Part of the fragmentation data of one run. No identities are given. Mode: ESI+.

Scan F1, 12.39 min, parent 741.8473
(129.9840 13)
(151.1382 16)
(158.9640 13)
(164.9327 15)
(200.9526 41)
(226.9547 100)
(235.1372 14)
(265.9627 45)
(268.9408 17)
(294.9441 13)
(336.9278 29)
(357.9419 14)
(362.9335 24)
(404.9203 39)
(472.8997 19)
(498.9260 23)
(515.8889 17)
(739.6099 18)

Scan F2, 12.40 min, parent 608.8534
(129.9864 17)
(133.9935 18)
(158.9662 16)
(200.9522 100)
(201.9570 16)
(226.9475 27)
(228.9546 14)
(242.9280 22)
(243.9324 13)
(265.9585 16)
(266.9668 14)
(268.9328 14)
(294.9428 16)
(301.2147 20)
(336.9230 15)
(539.3541 20)
(595.5386 15)
(606.3821 13)

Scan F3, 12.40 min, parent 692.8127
(129.9923 26)
(158.9633 23)
(179.0994 20)
(200.9572 51)
(218.9144 27)
(226.9520 100)
(227.9559 18)
(294.9406 38)
(336.9333 29)
(362.9243 17)
(410.1558 17)
(420.8763 21)
(430.9138 29)
(434.3138 17)
(472.8977 18)
(502.8830 17)
(573.4758 18)
(689.3979 19)

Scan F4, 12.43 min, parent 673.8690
(129.9793 16)
(150.1254 19)
(158.9593 36)
(197.9743 32)
(200.9510 54)
(226.9519 58)
(228.9504 18)
(244.9237 16)
(265.9593 100)
(303.2094 17)
(336.9266 39)
(342.9030 18)
(362.9226 20)
(366.9058 18)
(397.2941 16)
(447.8912 21)
(447.9460 17)
(508.9099 18)

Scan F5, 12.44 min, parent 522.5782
(184.9814 59)
(223.0922 65)
(226.9613 75)
(236.1367 64)
(246.0743 79)
(255.2619 73)
(266.9768 81)
(270.3155 61)
(271.3192 100)
(294.9391 69)
(298.9103 83)
(355.7050 85)
(361.3083 81)
(407.2528 79)
(465.2575 57)
(491.2864 59)
(520.3999 65)
(520.5997 61)

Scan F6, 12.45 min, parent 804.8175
(158.9578 16)
(192.0363 15)
(226.9487 100)
(226.9853 17)
(227.9582 20)
(295.2845 17)
(362.9228 24)
(430.9141 49)
(431.9299 24)
(498.8978 19)
(561.4816 19)
(566.8883 29)
(598.8572 17)
(617.5514 17)
(668.8210 16)
(702.8586 24)
(770.8495 17)
(776.8104 17)

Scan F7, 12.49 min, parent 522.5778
(162.9388 57)
(201.9549 68)
(226.9529 96)
(230.9277 75)
(248.0959 93)
(270.3157 100)
(271.3201 86)
(298.9180 74)
(352.9712 75)
(356.3481 64)
(361.2487 58)
(362.9340 57)
(372.2132 67)
(385.1478 65)
(465.2415 83)
(479.3059 64)
(488.3279 68)
(520.4649 74)

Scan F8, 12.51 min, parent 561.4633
(107.9686 14)
(158.9600 17)
(197.9776 14)
(226.9503 100)
(265.9660 17)
(276.2350 17)
(303.2020 14)
(357.1397 19)
(362.3071 15)
(373.2644 15)
(389.3405 14)
(445.3636 51)
(473.3014 14)
(473.3899 19)
(493.3522 14)
(529.4316 14)
(543.4641 14)
(559.5237 21)

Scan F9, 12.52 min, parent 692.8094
(158.9621 41)
(200.9532 25)
(216.9215 23)
(226.9500 100)
(242.9278 20)
(271.0828 16)
(284.9087 17)
(285.9207 21)
(336.9308 25)
(352.8986 18)
(354.9017 16)
(404.9101 16)
(420.8625 16)
(430.9212 20)
(439.8862 18)
(608.8907 16)
(689.8950 16)
(690.7682 16)

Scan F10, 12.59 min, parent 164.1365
(93.0745 10)
(95.0160 10)
(95.0800 11)
(106.0669 15)
(115.0526 7)
(120.0793 26)
(121.0854 8)
(122.0802 8)
(122.0941 7)
(131.0745 7)
(134.0555 7)
(134.0956 68)
(135.1032 100)
(136.0747 9)
(136.1058 10)
(148.1118 28)
(149.0867 8)
(149.1167 33)

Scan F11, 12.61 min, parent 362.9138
(90.9777 13)
(90.9955 9)
(123.0823 8)
(158.9637 100)
(159.9605 7)
(159.9806 13)
(179.1475 10)
(212.0510 10)
(226.9521 34)
(230.0582 15)
(232.0616 10)
(240.0473 23)
(240.1552 5)
(242.0571 10)
(295.1050 10)
(346.2261 8)
(358.4223 4)

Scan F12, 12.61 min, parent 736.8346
(158.9642 31)
(226.9505 100)
(294.9287 17)
(297.9907 18)
(323.9877 14)
(362.9222 68)
(420.8698 15)
(430.9103 46)
(448.1129 14)
(476.2408 14)
(498.3904 16)
(498.9000 51)
(500.9083 15)
(566.8856 46)
(598.8608 17)
(702.8726 24)
(703.8749 14)
(734.4868 14)

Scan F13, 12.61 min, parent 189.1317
(106.9009 16)
(108.9032 20)
(121.0835 14)
(121.9698 16)
(129.0661 12)
(134.0968 100)
(135.1003 31)
(148.1127 18)
(149.1180 89)
(150.1215 15)
(150.1434 6)
(160.1116 17)
(164.0921 10)
(174.1143 19)
(174.1379 9)

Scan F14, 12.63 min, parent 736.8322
(158.9621 46)
(200.9528 17)
(226.9537 100)
(242.9239 16)
(294.9389 26)
(362.9295 51)
(395.8981 16)
(401.9320 15)
(430.9153 47)
(438.1890 16)
(463.9485 20)
(489.9061 17)
(498.8987 35)
(566.8829 33)
(608.8777 17)
(635.8854 14)
(702.8685 27)
(733.5661 26)

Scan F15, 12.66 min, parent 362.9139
(90.9764 8)
(158.9631 100)
(159.9639 7)
(161.0166 10)
(199.0021 8)
(212.0564 10)
(219.1366 7)
(226.9494 21)
(227.9467 12)
(230.0601 21)
(232.0530 16)
(240.0592 9)
(241.0593 8)
(242.0522 15)
(243.0657 9)
(261.1503 8)
(280.0569 9)
(303.1691 7)

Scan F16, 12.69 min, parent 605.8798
(129.9897 28)
(132.9906 25)
(158.9617 53)
(197.9720 28)
(200.9498 100)
(201.9690 24)
(226.9501 53)
(265.9628 32)
(294.9433 21)
(378.9200 17)
(404.9168 15)
(432.2578 17)
(447.9155 19)
(476.3780 15)
(490.8907 17)
(516.4363 19)
(561.1812 17)
(603.4063 21)

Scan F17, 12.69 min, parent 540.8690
(107.9690 15)
(129.9910 16)
(135.0040 15)
(158.9582 32)
(185.0712 17)
(197.9727 42)
(200.9506 100)
(200.9916 20)
(226.9528 41)
(239.9663 21)
(243.9442 14)
(267.1173 16)
(271.0445 16)
(271.9660 15)
(318.0567 21)
(401.9377 17)
(511.3923 14)
(537.6392 17)

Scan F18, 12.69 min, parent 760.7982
(135.0456 20)
(178.0776 23)
(216.9193 30)
(217.1042 22)
(218.9136 23)
(226.9511 100)
(227.9613 20)
(270.9823 33)
(329.1185 21)
(350.9624 25)
(352.8986 44)
(353.1057 25)
(354.8843 33)
(362.9221 26)
(420.8797 24)
(422.8740 20)
(430.9073 31)
(691.0325 20)

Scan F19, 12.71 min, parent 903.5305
(150.1360 11)
(158.9640 22)
(191.1063 11)
(195.1024 11)
(226.9501 100)
(265.9693 13)
(294.9361 23)
(362.9251 83)
(430.9112 84)
(431.9162 15)
(498.8989 91)
(535.1473 12)
(548.2834 12)
(566.8882 43)
(634.8739 34)
(700.5626 12)
(702.8754 13)
(760.8561 11)

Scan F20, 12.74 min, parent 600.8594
(158.9610 33)
(200.9559 17)
(226.9501 100)
(242.9237 14)
(294.9408 19)
(325.8750 16)
(326.8911 19)
(348.2513 14)
(361.1746 17)
(362.9240 54)
(362.9624 15)
(396.8764 14)
(430.9147 41)
(437.8845 14)
(498.9084 17)
(566.8813 20)
(568.8804 17)
(597.7563 16)

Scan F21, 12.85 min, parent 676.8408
(158.9680 18)
(226.9540 100)
(243.9219 20)
(281.1395 17)
(293.0014 20)
(333.9669 17)
(336.9277 49)
(338.9290 23)
(362.9293 38)
(362.9378 27)
(378.9201 19)
(403.9314 19)
(404.9152 51)
(472.0535 20)
(472.9167 61)
(498.8980 20)
(540.8965 38)
(583.8796 20)

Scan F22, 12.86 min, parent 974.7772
(158.9620 12)
(226.9525 76)
(227.9574 11)
(294.9378 19)
(298.9688 8)
(362.9297 47)
(430.9184 100)
(433.9309 8)
(493.2306 8)
(498.9036 32)
(566.8954 44)
(567.8721 14)
(634.8741 17)
(635.8752 8)
(702.8717 28)
(704.8701 11)
(770.8474 9)
(838.8275 10)

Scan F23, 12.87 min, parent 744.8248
(150.1247 18)
(174.9435 35)
(200.9548 23)
(226.9507 52)
(336.9306 48)
(338.9311 19)
(362.9249 24)
(401.9335 23)
(401.9608 27)
(404.9094 28)
(447.8754 19)
(469.9286 30)
(472.9077 100)
(537.9062 25)
(540.8973 54)
(563.8768 18)
(566.9028 20)
(710.5634 18)

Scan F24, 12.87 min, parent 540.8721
(140.9615 15)
(200.9531 100)
(201.9546 21)
(226.9508 63)
(228.9621 19)
(229.0826 14)
(243.9371 19)
(253.1422 15)
(265.9634 49)
(268.9442 18)
(269.9636 33)
(270.9795 14)
(333.9446 17)
(336.0428 16)
(336.9295 35)
(341.0631 22)
(430.9222 17)
(538.5444 17)

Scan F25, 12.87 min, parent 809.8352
(129.9909 20)
(158.9635 35)
(200.9546 19)
(226.9529 100)
(265.9618 39)
(266.9604 38)
(336.9279 30)
(351.1782 18)
(352.9071 20)
(362.9330 41)
(381.0495 19)
(401.9391 37)
(404.9125 25)
(430.9169 27)
(469.9101 25)
(472.9038 21)
(540.8771 19)
(594.7171 21)

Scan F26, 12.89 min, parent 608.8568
(158.9614 37)
(161.0173 11)
(200.9526 100)
(226.9535 38)
(242.9241 39)
(260.9136 15)
(265.9584 29)
(266.9726 14)
(294.9349 17)
(301.1432 12)
(305.1662 14)
(318.9254 11)
(336.9258 12)
(366.9052 12)
(379.9109 14)
(406.9111 11)
(407.0074 11)
(430.9127 15)

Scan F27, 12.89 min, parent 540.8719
(134.9971 15)
(137.1546 12)
(149.0655 14)
(158.8478 11)
(158.9641 16)
(197.0706 12)
(200.9518 100)
(221.9749 12)
(226.9564 12)
(239.9660 19)
(242.9334 11)
(243.9381 10)
(265.9610 12)
(266.9824 13)
(270.9807 15)
(410.0444 11)
(445.0104 11)
(539.2959 12)

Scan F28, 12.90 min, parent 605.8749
(106.9547 18)
(129.9892 21)
(135.0164 19)
(153.0548 20)
(197.9737 17)
(200.9514 100)
(226.9526 68)
(242.9272 19)
(265.9622 37)
(268.9566 18)
(288.2301 20)
(294.9422 20)
(336.9293 24)
(362.1820 22)
(431.1812 23)
(447.9035 34)
(452.8789 20)
(547.3490 18)

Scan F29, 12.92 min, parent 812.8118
(150.1288 41)
(152.1693 16)
(158.9635 30)
(174.9345 26)
(226.9496 100)
(336.9266 16)
(362.9295 31)
(363.9253 16)
(406.9179 18)
(430.9171 51)
(469.9282 16)
(472.8997 34)
(540.8914 46)
(545.1240 19)
(605.8928 17)
(608.8701 25)
(610.9062 16)
(611.1079 17)

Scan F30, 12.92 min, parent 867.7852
(226.9490 100)
(266.9491 18)
(277.1375 20)
(362.9373 28)
(430.9152 32)
(451.2442 17)
(472.9082 20)
(530.8636 21)
(595.8723 20)
(605.9188 19)
(634.8540 18)
(666.8322 19)
(702.8488 18)
(760.8409 18)
(762.7954 19)
(799.5376 21)
(829.8643 18)
(854.8334 19)

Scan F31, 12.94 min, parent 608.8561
(158.9661 14)
(172.1158 15)
(197.9784 14)
(200.9502 61)
(226.9500 79)
(265.9593 37)
(268.9550 13)
(333.9452 24)
(336.9281 100)
(362.9279 25)
(401.9320 14)
(404.9141 34)
(405.0479 15)
(406.9472 15)
(430.9100 22)
(537.8839 14)
(592.1373 13)
(602.9127 15)

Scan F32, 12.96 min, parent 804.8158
(158.9642 17)
(185.0814 16)
(226.9504 100)
(294.9319 18)
(362.9290 74)
(430.9135 87)
(437.1859 18)
(446.9099 17)
(464.8793 17)
(498.9006 40)
(536.6135 17)
(540.9002 17)
(566.8912 20)
(624.8588 18)
(634.8705 17)
(639.3588 18)
(702.8639 36)
(770.8398 28)

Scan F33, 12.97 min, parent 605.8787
(158.9621 12)
(159.9669 13)
(165.9214 14)
(197.9754 40)
(200.9533 100)
(217.0458 15)
(226.9499 74)
(265.9627 47)
(266.9530 17)
(293.2120 12)
(294.9368 14)
(300.9262 14)
(355.9299 12)
(362.9592 14)
(383.3207 13)
(404.9144 17)
(425.1401 16)
(446.8468 12)

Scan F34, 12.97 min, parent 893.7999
(158.9615 19)
(226.9513 100)
(270.9814 18)
(333.9513 22)
(362.9298 27)
(420.8854 18)
(431.9088 23)
(488.8729 24)
(557.8463 17)
(566.8847 23)
(609.3684 23)
(626.8403 20)
(656.9382 21)
(673.8635 21)
(716.9719 19)
(745.7213 17)
(760.8293 27)
(890.5533 22)

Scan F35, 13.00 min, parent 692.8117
(135.0031 18)
(158.9606 16)
(200.9536 47)
(216.9243 30)
(226.9516 100)
(243.9348 17)
(250.1532 21)
(265.9594 16)
(281.9245 16)
(296.1681 20)
(302.9086 17)
(336.9277 29)
(352.8918 19)
(354.9038 23)
(421.8813 16)
(423.9932 21)
(472.8833 35)
(690.1955 18)

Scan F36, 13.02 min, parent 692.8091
(158.9652 46)
(200.9508 26)
(226.9527 100)
(242.9263 21)
(265.9677 18)
(336.9264 29)
(352.8904 18)
(353.0879 17)
(354.8965 26)
(362.9245 36)
(430.9108 27)
(434.8918 18)
(472.9054 30)
(498.9032 22)
(532.3744 20)
(540.9010 18)
(689.4133 18)
(691.1806 17)

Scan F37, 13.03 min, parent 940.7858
(158.9551 20)
(226.9505 100)
(232.9043 17)
(265.9698 16)
(362.9261 27)
(430.9119 53)
(447.9019 33)
(498.8985 17)
(600.8636 17)
(634.8891 17)
(636.9078 16)
(650.8658 17)
(667.8932 17)
(734.9608 17)
(770.8475 18)
(787.8248 16)
(830.8157 16)
(855.8340 17)

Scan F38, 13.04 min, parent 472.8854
(90.9765 22)
(107.9693 18)
(129.9855 45)
(135.0021 20)
(158.9609 38)
(197.9761 18)
(200.9501 100)
(201.1135 10)
(226.9496 16)
(242.0555 17)
(342.1828 11)
(361.2042 27)
(404.1843 13)
(407.2630 13)
(471.3280 38)

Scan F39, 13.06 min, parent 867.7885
(158.9696 17)
(226.9528 100)
(227.9527 20)
(243.9492 21)
(336.9111 31)
(362.9241 51)
(363.9156 19)
(394.9037 23)
(430.9143 32)
(431.9054 20)
(472.9072 21)
(488.8763 22)
(512.9306 22)
(530.8585 21)
(566.9055 35)
(598.8647 22)
(702.8565 46)
(839.8794 19)

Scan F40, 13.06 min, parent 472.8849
(90.9807 31)
(129.9930 20)
(135.0004 23)
(158.9668 58)
(200.9522 100)
(226.9576 20)
(230.9294 28)
(242.9183 27)
(243.9492 20)
(249.1553 21)
(301.1334 19)
(368.2183 22)
(393.7202 25)
(395.1866 21)
(400.2868 23)
(413.2228 22)
(439.2822 22)
(471.3363 43)

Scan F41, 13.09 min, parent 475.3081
(135.0124 36)
(148.9863 27)
(158.9721 99)
(169.1549 17)
(174.9616 41)
(200.2514 20)
(200.9611 100)
(226.9646 46)
(239.1033 19)
(242.9346 29)
(273.1000 19)
(376.2365 16)
(392.2581 29)
(417.2603 28)
(459.3267 22)
(472.9258 17)
(473.2982 25)
(473.3371 21)

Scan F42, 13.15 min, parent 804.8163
(90.9746 7)
(158.9627 27)
(184.0741 7)
(226.9512 100)
(227.9560 11)
(294.9385 8)
(295.9739 7)
(341.1640 8)
(362.9286 30)
(430.9134 23)
(498.9019 22)
(566.8848 17)
(634.8783 12)
(702.8635 23)
(770.8581 26)
(771.8383 8)
(801.5433 8)
(802.4495 8)

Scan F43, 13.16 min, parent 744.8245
(158.9613 22)
(184.0984 13)
(200.9493 17)
(226.9513 100)
(242.9239 36)
(310.9091 12)
(336.9264 56)
(362.9285 27)
(404.9156 70)
(430.9179 29)
(446.8789 17)
(472.8997 32)
(473.9203 17)
(498.9163 12)
(540.8864 38)
(608.8783 21)
(632.2557 12)
(676.8697 14)

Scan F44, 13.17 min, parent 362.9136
(56.9656 6)
(90.9781 19)
(91.9834 6)
(119.0944 8)
(158.9630 100)
(158.9978 4)
(159.1509 3)
(159.9669 7)
(226.9510 20)
(227.9530 7)
(228.9577 5)
(230.0642 7)
(240.0595 6)
(319.2122 5)
(330.7498 9)
(346.2222 6)
(360.8262 4)
(361.2308 3)

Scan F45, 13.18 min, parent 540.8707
(143.0404 5)
(146.9850 5)
(158.9645 15)
(159.9654 10)
(172.0901 7)
(174.9355 9)
(174.9555 9)
(200.9515 100)
(201.9572 6)
(202.9522 5)
(207.0926 5)
(226.9514 19)
(227.9632 7)
(242.9260 8)
(243.9432 6)
(268.9440 8)
(310.9269 8)
(336.9325 8)

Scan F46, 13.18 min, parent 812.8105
(108.9538 14)
(139.0391 14)
(226.9515 100)
(292.1311 16)
(362.9249 19)
(430.9213 20)
(442.8620 34)
(472.9034 31)
(472.9930 17)
(474.9343 16)
(514.8729 19)
(540.8875 43)
(541.9270 18)
(559.0444 15)
(566.8793 18)
(608.8747 32)
(702.8682 25)
(751.6506 14)

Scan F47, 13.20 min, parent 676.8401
(158.9655 12)
(200.9515 100)
(226.9529 42)
(242.9223 16)
(268.9356 6)
(281.9318 9)
(294.9336 6)
(336.9258 38)
(337.9381 6)
(362.9273 10)
(375.8857 7)
(404.9171 17)
(424.8961 10)
(430.9128 22)
(446.8932 10)
(475.3499 7)
(498.9024 8)
(659.8421 6)

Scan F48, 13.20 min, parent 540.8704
(106.9439 7)
(118.0865 8)
(132.9862 7)
(158.9665 14)
(174.9473 10)
(175.9597 8)
(189.0537 6)
(200.8622 6)
(200.9504 100)
(201.0455 8)
(202.9520 7)
(226.9490 40)
(227.9467 7)
(309.8903 7)
(310.9274 6)
(452.8260 6)
(454.8271 6)
(468.8292 7)

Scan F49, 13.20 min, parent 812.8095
(158.9632 50)
(226.9535 100)
(227.9549 21)
(242.9223 36)
(242.9851 22)
(294.9383 19)
(363.9197 19)
(404.9097 24)
(430.9193 21)
(472.8971 30)
(473.8986 20)
(492.8689 19)
(498.8935 25)
(512.7263 21)
(540.8892 76)
(607.3884 19)
(608.8765 49)
(754.7576 19)

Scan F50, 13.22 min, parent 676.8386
(158.9636 16)
(200.9510 100)
(226.9517 74)
(228.9539 9)
(242.9208 15)
(288.9178 22)
(294.9295 9)
(310.9123 10)
(336.9271 43)
(360.8951 9)
(362.9180 12)
(404.9076 31)
(405.9053 10)
(430.9129 10)
(467.3771 13)
(472.9045 12)
(570.8254 9)
(581.3388 11)

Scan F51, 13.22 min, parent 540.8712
(134.9970 10)
(158.9625 21)
(174.9339 11)
(200.9514 100)
(201.9972 10)
(202.9615 9)
(204.0275 11)
(221.9675 10)
(226.9479 46)
(230.9305 10)
(232.8914 9)
(262.9280 9)
(288.9144 11)
(304.9070 9)
(324.8861 12)
(382.9167 10)
(392.8920 9)
(512.3376 11)

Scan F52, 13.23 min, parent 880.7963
(158.9626 19)
(200.9576 41)
(226.9511 100)
(228.9539 19)
(314.9197 18)
(336.9235 34)
(362.9265 30)
(404.9131 26)
(430.9114 41)
(431.9204 19)
(470.8827 18)
(472.8928 28)
(498.9059 19)
(526.3242 20)
(539.0704 19)
(540.8947 32)
(650.8626 27)
(701.2714 22)

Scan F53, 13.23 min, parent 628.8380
(158.9628 20)
(200.9520 9)
(216.9263 7)
(220.9353 23)
(226.9484 34)
(227.9492 7)
(232.9005 7)
(253.0985 9)
(288.9224 100)
(352.9186 7)
(356.9067 11)
(368.9029 8)
(432.9157 6)
(510.8567 7)
(574.8599 8)
(593.8332 7)
(626.3076 7)
(626.3673 9)

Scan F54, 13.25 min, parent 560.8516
(90.9756 15)
(158.9655 31)
(194.9352 14)
(200.9536 16)
(220.9305 90)
(227.9674 17)
(238.9132 13)
(262.9231 13)
(288.9202 100)
(290.9254 15)
(342.8634 14)
(350.8937 15)
(354.8927 17)
(409.9695 13)
(424.8874 17)
(439.2247 15)
(486.8734 15)
(502.8461 16)

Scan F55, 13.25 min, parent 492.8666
(90.9725 16)
(158.9647 20)
(219.1009 12)
(220.9338 100)
(222.9443 10)
(238.9508 9)
(251.0796 9)
(260.9281 11)
(288.9208 43)
(289.9225 12)
(328.9056 9)
(350.8988 10)
(351.8841 11)
(360.8933 13)
(363.9204 9)
(368.9224 10)
(439.9800 10)
(491.3142 11)

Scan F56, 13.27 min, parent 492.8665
(158.9627 10)
(200.9498 13)
(220.9335 100)
(242.9233 11)
(247.9461 15)
(251.0771 13)
(279.1587 10)
(288.9213 76)
(296.8887 11)
(312.9039 9)
(336.8912 9)
(342.0908 15)
(350.8926 11)
(378.8979 9)
(393.0709 10)
(404.8689 12)
(448.1084 11)
(478.2795 11)

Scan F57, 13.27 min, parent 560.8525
(174.9344 16)
(200.9498 15)
(220.9332 99)
(221.9397 28)
(226.9500 25)
(258.8914 15)
(262.9289 32)
(271.9044 20)
(288.9199 100)
(290.9435 17)
(294.9339 15)
(354.8754 29)
(377.1953 16)
(377.8372 17)
(394.8484 18)
(410.8857 15)
(532.3839 17)
(554.8831 17)

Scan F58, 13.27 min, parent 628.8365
(158.9661 13)
(218.9336 11)
(220.9318 23)
(226.9526 12)
(278.9061 16)
(288.9232 100)
(290.9288 11)
(350.8963 11)
(356.9130 13)
(407.8697 13)
(416.9023 12)
(418.8754 12)
(486.8614 14)
(488.8526 11)
(490.9009 11)
(516.8313 12)
(548.7728 11)
(558.9879 14)

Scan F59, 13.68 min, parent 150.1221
(106.0649 3)
(107.0734 3)
(108.0785 2)
(120.0809 18)
(121.0854 3)
(134.0961 54)
(135.1040 100)
(136.1060 11)
(137.1109 3)

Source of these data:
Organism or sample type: Acropora yongei
Acquired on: maXis
Method: C18 UPLC, positive ESI, maXis Q-TOF
Material: coral tissue extract
Extract: 70% methanol
Title: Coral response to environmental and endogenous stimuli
